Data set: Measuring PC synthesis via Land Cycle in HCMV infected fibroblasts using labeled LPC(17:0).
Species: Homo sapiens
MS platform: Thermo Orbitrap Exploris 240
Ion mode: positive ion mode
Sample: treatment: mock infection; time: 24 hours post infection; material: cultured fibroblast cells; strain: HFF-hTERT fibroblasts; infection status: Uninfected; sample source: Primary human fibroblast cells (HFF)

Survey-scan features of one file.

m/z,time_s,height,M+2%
742.799,89,5.9e4,-
749.751,89,5.8e4,-
893.403,89,5.4e4,-
1064.321,89,5.1e4,-
770.534,90,4.3e5,-
774.528,90,4.1e5,-
666.525,90,3.6e5,-
767.575,90,3.5e5,-
954.320,90,2.8e5,-
902.352,90,2.7e5,-
1298.153,90,2.6e5,-
781.480,90,2.6e5,-
1016.273,90,2.5e5,-
764.617,90,2.5e5,-
1286.246,90,2.4e5,-
768.537,90,2.2e5,-
1295.195,90,2.1e5,-
722.486,90,2.1e5,-
1314.056,90,2.0e5,-
844.394,90,2.0e5,-
1290.240,90,2.0e5,-
771.569,90,1.6e5,-
1278.332,90,1.4e5,-
1276.335,90,1.4e5,-
779.964,90,1.3e5,-
836.406,90,1.2e5,-
720.489,90,1.2e5,-
1273.377,90,1.2e5,-
1302.075,90,1.1e5,-
1309.100,90,1.1e5,-
1483.937,90,1.0e5,-
1271.379,90,1.0e5,-
486.658,90,1.0e5,-
1275.373,90,9.4e4,-
790.429,90,9.2e4,-
258.818,90,9.1e4,-
1425.978,90,9.0e4,-
756.703,90,8.8e4,-
1268.422,90,8.6e4,-
948.403,90,8.6e4,-
1078.226,90,8.0e4,-
612.560,90,7.4e4,-
1277.370,90,7.3e4,-
1065.319,90,7.2e4,-
1030.386,90,7.2e4,-
1287.206,90,7.1e4,-
1066.799,90,7.0e4,63
694.505,90,6.9e4,-
564.359,90,6.7e4,-
1318.048,90,6.6e4,-
1362.029,90,6.6e4,-
868.381,90,6.5e4,-
943.447,90,6.3e4,-
1372.014,90,6.3e4,-
952.841,90,6.2e4,-
895.400,90,6.1e4,-
1138.180,90,6.0e4,-
1299.634,90,5.9e4,-
943.929,90,5.8e4,-
1335.083,90,5.3e4,-
949.365,90,5.2e4,-
1310.061,91,5.1e5,-
786.435,91,4.9e5,-
958.314,91,4.7e5,-
335.106,91,4.5e5,-
1306.067,91,4.1e5,-
900.355,91,3.6e5,-
956.317,91,3.5e5,-
842.397,91,3.2e5,-
769.572,91,3.1e5,-
1300.150,91,3.0e5,61
604.572,91,2.7e5,-
1014.276,91,2.5e5,-
724.483,91,2.4e5,67
662.531,91,2.3e5,-
1283.287,91,2.0e5,-
550.608,91,1.9e5,-
1299.115,91,1.8e5,-
1285.284,91,1.8e5,-
1012.279,91,1.7e5,-
1294.159,91,1.7e5,-
256.821,91,1.7e5,-
372.738,91,1.7e5,-
752.464,91,1.5e5,-
434.691,91,1.5e5,-
811.421,91,1.5e5,-
1020.267,91,1.4e5,-
1297.192,91,1.4e5,-
904.349,91,1.4e5,-
1368.020,91,1.3e5,-
1370.019,91,1.3e5,-
374.735,91,1.3e5,-
1289.205,91,1.3e5,-
810.422,91,1.3e5,-
1284.249,91,1.2e5,-
1134.187,91,1.2e5,-
1130.193,91,1.2e5,-
695.504,91,1.2e5,-
1289.279,91,1.2e5,-
951.362,91,1.2e5,-
783.477,91,1.1e5,-
344.228,91,1.1e5,-
1287.281,91,1.0e5,-
952.323,91,9.9e4,-
773.566,91,9.7e4,-
432.280,91,9.4e4,-
1316.052,91,9.4e4,-
944.927,91,9.2e4,-
1294.233,91,9.2e4,-
894.364,91,9.1e4,-
1072.235,91,9.1e4,-
1299.189,91,9.1e4,-
552.605,91,8.8e4,-
745.757,91,8.6e4,-
1136.184,91,8.0e4,-
1306.141,91,7.9e4,-
1022.263,91,7.8e4,-
494.646,91,7.3e4,-
1269.383,91,7.1e4,-
376.732,91,7.1e4,-
986.295,91,6.3e4,-
1041.295,91,6.0e4,-
1427.975,91,5.8e4,-
750.467,91,5.7e4,-
626.233,91,5.5e4,-
775.008,91,5.2e4,-
1308.064,91,5.0e5,-
775.489,91,5.0e5,-
898.358,91,3.5e5,-
838.403,91,2.8e5,-
1303.109,91,2.5e5,108
1304.070,91,2.5e5,-
896.361,91,2.4e5,-
546.614,91,2.2e5,-
788.432,91,2.0e5,-
962.308,91,1.9e5,-
1280.329,91,1.5e5,-
283.175,91,1.4e5,-
766.614,91,1.3e5,-
813.418,91,1.3e5,-
953.358,91,1.3e5,-
262.970,91,9.7e4,-
336.953,91,7.9e4,-
520.333,91,7.5e4,-
1292.163,91,7.3e4,-
355.063,91,6.6e4,-
1296.674,91,6.2e4,-
616.598,91,6.0e4,-
807.463,91,5.6e4,-
1301.186,91,5.4e4,-
430.697,92,2.9e5,-
608.566,92,2.9e5,-
610.563,92,1.8e5,-
1366.023,92,1.7e5,-
1074.232,92,1.5e5,-
785.437,92,1.3e5,-
370.741,92,1.2e5,-
1292.236,92,1.2e5,-
1132.190,92,1.2e5,-
1279.293,92,1.1e5,-
670.519,92,9.6e4,-
955.836,92,9.2e4,-
869.379,92,7.6e4,-
1479.941,92,7.3e4,-
1128.196,92,7.3e4,-
665.526,92,6.9e4,-
1485.934,92,6.8e4,-
217.105,92,5.6e4,-
332.958,92,5.4e4,-
947.923,92,5.4e4,-
1293.198,93,2.1e5,-
1076.229,93,1.2e5,-
327.201,93,1.1e5,-
602.575,93,6.8e4,-
1282.252,93,6.5e4,-
966.302,93,5.8e4,-
618.595,93,5.0e4,-
291.002,94,1.6e5,-
388.254,94,1.1e5,-
257.100,94,8.9e4,-
841.398,94,8.0e4,-
1423.980,94,7.3e4,-
305.017,95,1.7e5,-
520.169,95,1.0e5,-
957.316,95,7.0e4,-
1481.940,95,6.9e4,-
1010.281,95,6.7e4,-
625.236,95,5.7e4,-
248.955,95,5.3e4,-
810.531,95,5.0e4,-
1655.815,95,5.0e4,-
370.295,95,1.9e5,-
287.146,95,6.5e4,-
243.016,95,5.2e4,-
215.125,96,4.9e5,-
353.222,96,1.3e5,-
245.051,96,1.2e5,-
309.127,96,6.5e4,-
271.151,96,6.0e4,-
368.135,96,5.8e4,-
